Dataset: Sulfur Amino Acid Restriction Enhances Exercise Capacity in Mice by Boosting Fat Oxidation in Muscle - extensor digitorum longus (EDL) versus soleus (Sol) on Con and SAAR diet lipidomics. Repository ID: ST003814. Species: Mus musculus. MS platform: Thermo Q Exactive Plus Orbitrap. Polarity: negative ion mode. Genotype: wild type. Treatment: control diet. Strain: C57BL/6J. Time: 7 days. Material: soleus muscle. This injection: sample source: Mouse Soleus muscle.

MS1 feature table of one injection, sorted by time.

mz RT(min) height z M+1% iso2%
277.145 15.72 1.4e5 - - -
473.400 15.74 1.1e6 1 29 -
758.571 15.74 5.0e5 - - -
698.606 15.74 2.4e5 - - -
513.324 15.74 2.3e5 - - -
271.192 15.74 2.0e5 - - -
227.129 15.74 1.8e5 - - -
728.596 15.76 3.4e5 - - -
663.522 15.76 3.1e5 - - -
930.651 15.76 2.2e5 1 85 -
597.548 15.76 2.0e5 - - -
701.579 15.76 2.0e5 - - -
761.924 15.76 1.7e5 - - -
861.643 15.78 1.2e6 1 47 -
813.598 15.78 4.4e5 1 54 -
870.864 15.78 3.6e5 - - -
673.576 15.78 1.5e5 - - -
797.649 15.81 1.0e6 - - -
725.619 15.81 7.1e5 - - -
940.670 15.81 3.8e5 1 71 -
683.598 15.81 2.0e5 - - -
741.321 15.83 6.5e5 1 38 -
645.620 15.83 2.8e5 1 55 -
664.966 15.83 2.7e5 1 49 -
815.562 15.83 1.8e5 - - -
718.315 15.83 1.4e5 - - -
843.594 15.85 9.5e5 - - -
745.708 15.85 5.7e5 1 53 -
597.584 15.85 3.2e5 - - -
677.548 15.85 3.2e5 - - -
553.448 15.85 3.1e5 1 34 -
702.497 15.85 2.7e5 - - -
773.535 15.85 1.6e5 - - -
723.537 15.88 9.5e5 1 54 -
641.548 15.88 7.0e5 1 40 -
614.529 15.88 5.4e5 1 43 -
563.552 15.88 4.3e5 1 40 -
609.559 15.88 3.1e5 - - -
676.589 15.88 3.1e5 - - -
714.303 15.88 2.7e5 - - -
505.499 15.88 2.7e5 - - -
743.529 15.88 2.1e5 - - -
594.547 15.88 1.6e5 - - -
578.552 15.88 1.6e5 - - -
810.563 15.90 1.1e6 1 46 18
825.603 15.90 7.8e5 1 65 24
860.639 15.90 6.0e5 - - -
675.478 15.90 4.6e5 1 45 -
824.663 15.90 3.9e5 1 50 -
887.656 15.90 2.7e5 1 64 -
929.648 15.90 2.6e5 - - -
754.547 15.90 2.3e5 1 50 -
561.489 15.90 2.3e5 1 39 -
959.720 15.90 2.0e5 1 57 -
713.621 15.90 1.6e5 - - -
671.484 15.92 8.0e5 - - -
985.737 15.92 3.9e5 1 51 -
673.482 15.92 2.9e5 - - -
810.614 15.92 1.9e5 - - -
875.767 15.92 1.8e5 1 76 -
808.587 15.92 1.8e5 - - -
694.532 15.95 7.8e5 - - -
769.622 15.95 5.3e5 1 48 -
637.505 15.95 4.8e5 1 40 -
956.659 15.95 3.6e5 1 79 -
670.487 15.95 2.4e5 - - -
847.739 15.95 2.4e5 1 84 -
803.750 15.95 2.2e5 1 73 -
725.669 15.95 2.1e5 - - -
809.613 15.95 2.1e5 - - -
786.519 15.95 2.0e5 1 61 -
673.651 15.95 1.7e5 - - -
538.520 15.97 2.9e5 - - -
719.691 15.97 2.7e5 1 71 -
906.661 15.97 2.1e5 - - -
877.628 15.97 1.8e5 1 56 -
836.539 15.97 1.7e5 - - -
613.505 15.97 1.6e5 - - -
853.642 15.97 1.5e5 - - -
848.695 15.99 1.1e6 1 24 -
738.662 15.99 3.3e5 - - -
850.610 15.99 3.0e5 1 77 43
797.594 15.99 3.0e5 - - -
975.714 15.99 2.3e5 - - -
463.251 15.99 1.9e5 - - -
495.442 15.99 1.8e5 - - -
769.544 15.99 1.6e5 - - -
746.571 16.02 1.3e6 1 41 13
537.489 16.02 7.0e5 1 38 -
924.672 16.02 4.3e5 1 47 -
862.594 16.02 3.1e5 - - -
648.557 16.02 3.0e5 - - -
897.707 16.02 3.0e5 1 50 -
701.493 16.02 2.8e5 - - -
782.651 16.02 2.8e5 1 55 -
761.593 16.02 2.6e5 - - -
951.709 16.02 2.4e5 1 54 -
703.495 16.02 1.4e5 - - -
752.579 16.04 1.2e6 1 34 -
891.718 16.04 5.2e5 1 51 -
775.755 16.04 2.9e5 1 58 -
647.635 16.04 2.6e5 1 48 -
705.580 16.04 2.4e5 - - -
772.667 16.04 2.3e5 - - -
866.587 16.04 1.8e5 - - -
702.604 16.06 7.5e5 1 50 -
884.579 16.06 6.7e5 1 63 -
875.712 16.06 5.8e5 - - -
800.661 16.06 4.7e5 1 50 -
676.987 16.06 3.6e5 - - -
873.754 16.06 3.1e5 1 54 -
984.742 16.06 2.6e5 - - -
513.324 16.06 1.7e5 - - -
720.548 16.09 7.9e5 - - -
697.503 16.09 7.3e5 - - -
663.522 16.09 6.5e5 1 50 -
710.643 16.09 5.4e5 - - -
639.521 16.09 5.2e5 1 50 -
723.521 16.09 5.2e5 - - -
900.670 16.09 4.6e5 1 64 -
950.692 16.09 4.1e5 - - -
711.646 16.09 4.0e5 1 30 -
808.666 16.09 4.0e5 1 62 -
676.963 16.09 3.1e5 - - -
661.651 16.09 2.8e5 1 36 -
917.649 16.09 2.4e5 - - -
901.786 16.09 2.2e5 1 64 -
535.508 16.09 1.9e5 - - -
664.590 16.09 1.8e5 - - -
692.342 16.09 1.7e5 - - -
646.556 16.09 1.6e5 - - -
744.592 16.09 1.5e5 - - -
596.565 16.09 1.5e5 - - -
696.504 16.09 1.5e5 - - -
670.600 16.09 1.4e5 - - -
871.661 16.11 5.6e5 - - -
785.646 16.11 4.9e5 1 54 -
678.102 16.11 3.7e5 1 44 -
822.602 16.11 3.4e5 - - -
683.624 16.11 2.8e5 1 34 -
854.590 16.11 2.6e5 - - -
640.590 16.11 1.9e5 - - -
833.760 16.11 1.8e5 1 65 -
862.664 16.13 9.6e5 1 78 -
828.593 16.13 9.6e5 1 58 22
801.626 16.13 1.6e5 - - -
889.703 16.13 1.6e5 - - -
661.440 16.16 1.3e6 1 50 12
848.640 16.16 1.2e6 - - -
885.708 16.16 9.1e5 - - -
969.610 16.16 8.7e5 1 74 22
220.147 16.16 4.1e5 - - -
689.682 16.16 3.2e5 1 57 -
915.599 16.16 2.9e5 1 60 -
787.612 16.16 2.6e5 1 52 -
509.457 16.16 1.9e5 - - -
973.810 16.16 1.6e5 - - -
812.662 16.18 7.5e5 1 50 -
479.484 16.18 6.2e5 1 34 -
997.856 16.18 4.8e5 1 62 23
850.638 16.18 4.7e5 1 36 -
879.657 16.18 2.6e5 1 72 -
477.393 16.18 2.3e5 - - -
573.489 16.18 2.2e5 - - -
615.443 16.18 2.0e5 - - -
743.444 16.18 1.5e5 - - -
727.553 16.20 1.4e6 - - -
610.579 16.20 6.4e5 1 36 -
756.591 16.20 6.4e5 1 37 -
955.690 16.20 2.1e5 - - -
690.606 16.20 1.9e5 - - -
805.594 16.23 1.3e6 - - -
805.765 16.23 2.5e5 1 52 -
742.576 16.23 2.2e5 - - -
886.592 16.23 2.1e5 1 46 -
703.592 16.25 1.1e6 1 52 36
628.546 16.25 1.1e6 1 47 35
798.603 16.25 6.0e5 1 48 -
827.598 16.25 4.9e5 - - -
844.688 16.25 4.8e5 - - -
501.432 16.25 4.6e5 1 43 -
592.568 16.25 4.3e5 1 42 -
713.623 16.25 2.2e5 1 55 -
421.406 16.25 2.0e5 - - -
569.437 16.25 2.0e5 1 49 -
671.529 16.27 1.1e6 1 41 13
665.537 16.27 9.3e5 1 43 13
674.504 16.27 7.1e5 - - -
670.533 16.27 3.4e5 - - -
647.484 16.27 3.0e5 1 45 -
820.646 16.27 2.3e5 1 65 -
762.510 16.27 2.2e5 - - -
701.323 16.27 2.1e5 1 53 -
653.469 16.27 2.0e5 - - -
872.544 16.27 1.4e5 - - -
603.477 16.29 9.8e5 1 38 33
806.604 16.29 8.1e5 - - -
977.730 16.29 4.1e5 1 71 -
926.685 16.29 3.0e5 1 52 -
791.750 16.29 2.1e5 1 62 -
